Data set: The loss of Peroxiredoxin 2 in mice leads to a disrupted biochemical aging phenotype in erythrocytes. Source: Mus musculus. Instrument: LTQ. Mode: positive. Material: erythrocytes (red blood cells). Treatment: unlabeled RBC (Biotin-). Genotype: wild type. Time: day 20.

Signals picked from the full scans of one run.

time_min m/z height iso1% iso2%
2.74 593.8 2.9e5 26 29
2.78 394.5 9.0e4 - -
2.85 402.2 1.0e5 20 5
2.95 244.0 1.2e7 15 -
2.95 246.0 1.0e7 10 1
2.95 488.6 2.2e5 - -
2.95 490.6 1.2e5 - -
2.99 197.1 2.4e5 - -
2.99 196.0 2.7e5 - -
3.04 195.1 9.5e4 - -
3.11 299.1 7.6e5 16 12
3.14 394.5 1.0e5 - -
3.17 239.1 6.0e5 11 -
3.17 454.9 5.9e5 20 4
3.18 234.0 5.6e6 10 2
3.18 217.1 2.1e6 12 2
3.18 449.5 2.7e5 15 7
3.18 139.2 1.7e5 13 -
3.24 442.1 1.2e5 41 11
3.26 327.1 4.0e5 19 14
3.40 151.1 1.5e6 19 3
3.41 150.2 2.0e5 - -
3.41 173.0 1.2e5 - -
3.44 394.4 1.0e5 - -
3.50 394.5 1.1e5 - -
3.54 166.1 1.0e5 - -
3.54 446.8 9.5e4 - -
3.55 199.0 5.3e6 15 2
3.55 377.5 4.6e5 - -
3.55 204.1 4.3e5 25 -
3.55 378.7 2.4e5 - -
3.55 239.9 1.3e5 - -
3.56 198.0 1.5e7 - -
3.56 181.2 7.5e6 - -
3.56 182.2 2.0e6 15 -
3.56 360.7 4.0e5 40 -
3.56 382.9 1.5e5 - -
3.56 446.1 1.3e5 - -
3.56 383.9 9.6e4 - -
3.56 594.9 9.0e4 - -
3.56 445.2 8.9e4 - -
3.57 203.1 1.6e6 - -
3.57 180.2 1.0e6 - -
3.57 135.1 9.3e5 - -
3.57 136.2 2.3e5 16 -
3.57 179.2 1.7e5 - -
3.57 445.9 1.7e5 42 -
3.57 315.1 9.6e4 - -
3.57 579.0 9.6e4 - -
3.57 197.3 3.2e6 - -
3.57 202.1 2.2e5 - -
3.57 376.5 1.6e5 - -
3.58 196.4 2.9e5 - -
3.64 173.0 1.6e5 - -
3.78 316.0 1.6e5 26 -
3.79 150.1 1.4e6 - -
3.79 151.1 4.9e5 - -
3.79 167.0 1.5e5 - -
3.79 172.2 1.2e5 - -
3.80 149.0 1.2e5 - -
3.82 378.0 1.5e5 39 13
3.82 377.1 1.2e5 - -
3.83 394.5 1.2e5 - -
3.92 361.2 1.3e5 22 11
3.93 206.1 1.0e5 - -
3.95 288.2 1.5e6 17 2
3.95 318.9 2.9e5 - -
3.95 319.9 1.7e5 - -
3.95 302.1 1.3e5 - -
3.95 301.1 1.0e5 - -
4.02 411.5 9.1e4 - -
4.18 211.3 1.7e5 - -
4.19 212.0 1.7e6 23 4
4.19 195.1 3.1e5 - -
4.19 195.9 1.8e5 - -
4.19 217.1 1.7e5 - -
4.19 254.0 1.1e5 - -
4.23 278.2 1.2e7 22 3
4.23 591.0 1.0e5 - -
4.27 666.2 2.8e5 36 13
4.54 394.5 2.4e5 - -
4.55 104.2 1.2e5 - -
4.58 226.0 9.7e5 - -
4.58 227.0 2.9e5 23 -
4.58 209.2 1.5e5 - -
4.58 411.2 9.1e4 - -
4.60 514.2 1.1e6 27 11
4.60 390.0 1.1e5 - -
4.60 316.3 3.4e5 23 5
4.63 330.9 6.2e5 - -
4.63 332.0 3.4e5 27 9
4.63 314.1 2.4e5 - -
4.63 315.1 1.4e5 - -
4.63 268.2 1.7e5 - -
4.63 330.1 1.5e5 - -
4.63 336.2 1.3e5 - -
4.63 269.2 1.1e5 - -
4.67 615.3 2.8e5 38 12
4.69 223.0 3.6e5 19 -
4.73 594.2 1.2e5 - -
